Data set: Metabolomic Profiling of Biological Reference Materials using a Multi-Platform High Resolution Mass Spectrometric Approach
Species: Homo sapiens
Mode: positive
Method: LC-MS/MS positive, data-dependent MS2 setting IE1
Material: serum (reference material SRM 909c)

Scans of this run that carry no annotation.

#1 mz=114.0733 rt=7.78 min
- high [above 25% of base peak]: 72.9372,90.9477,91.0574
- mid [5-25%]: 108.9583,73.0468
- low [below 5%]: 72.0809

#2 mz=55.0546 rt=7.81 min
- high [above 25% of base peak]: 55.0546,53.0389
- mid [5-25%]: 53.0025

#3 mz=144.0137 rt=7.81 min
- high [above 25% of base peak]: 117.0028,144.0137

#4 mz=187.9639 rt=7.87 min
- high [above 25% of base peak]: 187.9640,160.9530
- mid [5-25%]: 160.0392

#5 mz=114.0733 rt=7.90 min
- high [above 25% of base peak]: 72.9372,90.9477,91.0574
- mid [5-25%]: 108.9583,73.0468
- low [below 5%]: 72.0809

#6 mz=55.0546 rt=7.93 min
- high [above 25% of base peak]: 55.0546,53.0390
- mid [5-25%]: 53.0026
- low [below 5%]: 51.0233

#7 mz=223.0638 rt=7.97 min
- high [above 25% of base peak]: 177.1106,223.0631
- mid [5-25%]: 198.0472,176.1078,207.0306,210.9364,102.8692,158.9088,62.0028

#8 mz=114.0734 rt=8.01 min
- high [above 25% of base peak]: 72.9372,90.9477,91.0573
- mid [5-25%]: 108.9583,73.0468

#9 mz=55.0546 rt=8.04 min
- high [above 25% of base peak]: 55.0546,53.0389
- mid [5-25%]: 53.0026
- low [below 5%]: 53.0138,51.0232

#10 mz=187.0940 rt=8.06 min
- high [above 25% of base peak]: 187.0941,88.0216
- mid [5-25%]: 181.9504,163.9402
- low [below 5%]: 146.0602,128.9507,55.9347,83.0855,105.9347,142.0688,123.9452,90.9479,135.9456,146.9608,144.9605,153.9558,78.1130,184.0623

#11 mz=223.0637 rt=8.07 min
- high [above 25% of base peak]: 223.0619
- mid [5-25%]: 127.0979,199.9978,167.0864,55.9348,198.0475,74.0305,184.9511,120.1464,54.8952

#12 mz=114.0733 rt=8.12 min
- high [above 25% of base peak]: 72.9372,90.9477,91.0574
- mid [5-25%]: 108.9583,73.0468,72.0808

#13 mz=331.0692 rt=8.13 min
- high [above 25% of base peak]: 203.0227,221.0332,331.0703
- mid [5-25%]: 185.0118
- low [below 5%]: 245.0698

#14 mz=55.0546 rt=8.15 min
- high [above 25% of base peak]: 55.0546,53.0390
- mid [5-25%]: 53.0026
- low [below 5%]: 51.0234,53.0138

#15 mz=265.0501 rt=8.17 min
- high [above 25% of base peak]: 221.0410,218.0411,265.0498
- mid [5-25%]: 177.0243,235.0523,190.0269,247.0390
- low [below 5%]: 221.0630,189.0428

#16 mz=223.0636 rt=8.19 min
- high [above 25% of base peak]: 166.0861,120.0809,223.0625,177.1020
- mid [5-25%]: 206.0006,84.9598,207.0320,206.1114

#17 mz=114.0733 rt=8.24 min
- high [above 25% of base peak]: 72.9372,90.9477,91.0574
- mid [5-25%]: 108.9583,73.0469,72.0808
- low [below 5%]: 86.0713

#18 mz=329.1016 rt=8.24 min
- high [above 25% of base peak]: 220.0492,202.0385,329.1017
- mid [5-25%]: 273.1127,255.1013,176.0594,238.0596,301.1073,184.0274
- low [below 5%]: 72.0808

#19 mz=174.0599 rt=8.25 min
- high [above 25% of base peak]: 72.0809,132.0810,118.0863,100.0759,148.9771,150.9687,146.0597,145.0886,126.0036,80.0925

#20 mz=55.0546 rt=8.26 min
- high [above 25% of base peak]: 55.0546,53.0389
- mid [5-25%]: 53.0026

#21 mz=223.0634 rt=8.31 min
- high [above 25% of base peak]: 223.0620
- mid [5-25%]: 181.9897,199.9991,92.0814,98.0159,51.9361

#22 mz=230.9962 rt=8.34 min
- high [above 25% of base peak]: 137.9872
- mid [5-25%]: 180.0090,230.9968,214.0607,171.0552

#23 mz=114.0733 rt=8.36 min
- high [above 25% of base peak]: 72.9371,90.9476,91.0573
- mid [5-25%]: 108.9582,73.0468,72.0808

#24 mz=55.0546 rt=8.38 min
- high [above 25% of base peak]: 55.0546,53.0389
- mid [5-25%]: 53.0026

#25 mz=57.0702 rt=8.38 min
- high [above 25% of base peak]: 53.0026
- mid [5-25%]: 55.0546,53.9978

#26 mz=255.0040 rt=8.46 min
- high [above 25% of base peak]: 209.0114,113.0583
- mid [5-25%]: 255.0049,139.9840
- low [below 5%]: 174.0428,208.9911

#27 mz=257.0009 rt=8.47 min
- high [above 25% of base peak]: 211.0085,113.0582
- mid [5-25%]: 257.0015
- low [below 5%]: 145.0492

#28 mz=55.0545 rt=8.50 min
- high [above 25% of base peak]: 55.0545,53.0389
- mid [5-25%]: 53.0026

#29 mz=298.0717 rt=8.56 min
- high [above 25% of base peak]: 228.1340,298.0717,114.0788
- mid [5-25%]: 262.0954,210.1227,183.1126,200.1159
- low [below 5%]: 140.0817

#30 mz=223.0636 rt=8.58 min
- high [above 25% of base peak]: 223.0634,177.0438
- mid [5-25%]: 127.8330

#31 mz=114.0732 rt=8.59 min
- high [above 25% of base peak]: 72.9371,90.9477,91.0573
- mid [5-25%]: 108.9583,72.0808,73.0468

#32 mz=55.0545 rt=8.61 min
- high [above 25% of base peak]: 55.0546,53.0389
- mid [5-25%]: 53.0025
- low [below 5%]: 51.0233

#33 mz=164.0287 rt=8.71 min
- high [above 25% of base peak]: 118.0417,164.0286,127.0627

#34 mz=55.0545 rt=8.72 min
- high [above 25% of base peak]: 55.0545,53.0389
- mid [5-25%]: 53.0025
- low [below 5%]: 53.0137,51.0232

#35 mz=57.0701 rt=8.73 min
- high [above 25% of base peak]: 53.0025

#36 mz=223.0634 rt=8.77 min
- high [above 25% of base peak]: 223.0624
- mid [5-25%]: 93.0707

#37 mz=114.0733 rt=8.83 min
- high [above 25% of base peak]: 72.9371,90.9477,91.0573
- mid [5-25%]: 108.9582,73.0468
- low [below 5%]: 72.0808

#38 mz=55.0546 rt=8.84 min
- high [above 25% of base peak]: 55.0545,53.0389
- mid [5-25%]: 53.0026
- low [below 5%]: 51.0232

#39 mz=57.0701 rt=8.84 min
- high [above 25% of base peak]: 53.0025,55.0182

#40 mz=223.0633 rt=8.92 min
- high [above 25% of base peak]: 223.0627
- mid [5-25%]: 195.1499,207.0321,166.9760,67.0610

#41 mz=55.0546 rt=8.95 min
- high [above 25% of base peak]: 55.0546,53.0390
- mid [5-25%]: 53.0026
- low [below 5%]: 51.0233

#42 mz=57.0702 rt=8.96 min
- high [above 25% of base peak]: 53.0026
- mid [5-25%]: 55.0544,53.9978

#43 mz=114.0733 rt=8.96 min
- high [above 25% of base peak]: 72.9371,90.9477,91.0574
- mid [5-25%]: 108.9583,73.0468
- low [below 5%]: 72.0808

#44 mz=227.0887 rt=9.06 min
- high [above 25% of base peak]: 227.0887
- mid [5-25%]: 86.0963,168.0657,90.9764,100.1121,55.0545,181.1338
- low [below 5%]: 136.0397,203.9373,61.9267,100.0259,125.8677

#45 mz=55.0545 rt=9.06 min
- high [above 25% of base peak]: 55.0545,53.0389
- mid [5-25%]: 53.0025
- low [below 5%]: 51.0232

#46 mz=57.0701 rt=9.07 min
- high [above 25% of base peak]: 53.0026

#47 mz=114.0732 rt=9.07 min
- high [above 25% of base peak]: 72.9371,90.9477,91.0573
- mid [5-25%]: 108.9583,73.0468,72.0808

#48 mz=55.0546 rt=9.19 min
- high [above 25% of base peak]: 55.0546,53.0389
- mid [5-25%]: 53.0026
- low [below 5%]: 51.0233

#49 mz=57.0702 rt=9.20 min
- high [above 25% of base peak]: 53.0026

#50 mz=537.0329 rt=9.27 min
- high [above 25% of base peak]: 241.0017,371.0073,222.9913
- mid [5-25%]: 389.0175,259.0122,352.9965

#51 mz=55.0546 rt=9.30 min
- high [above 25% of base peak]: 55.0546,53.0390
- mid [5-25%]: 53.0026
- low [below 5%]: 51.0234
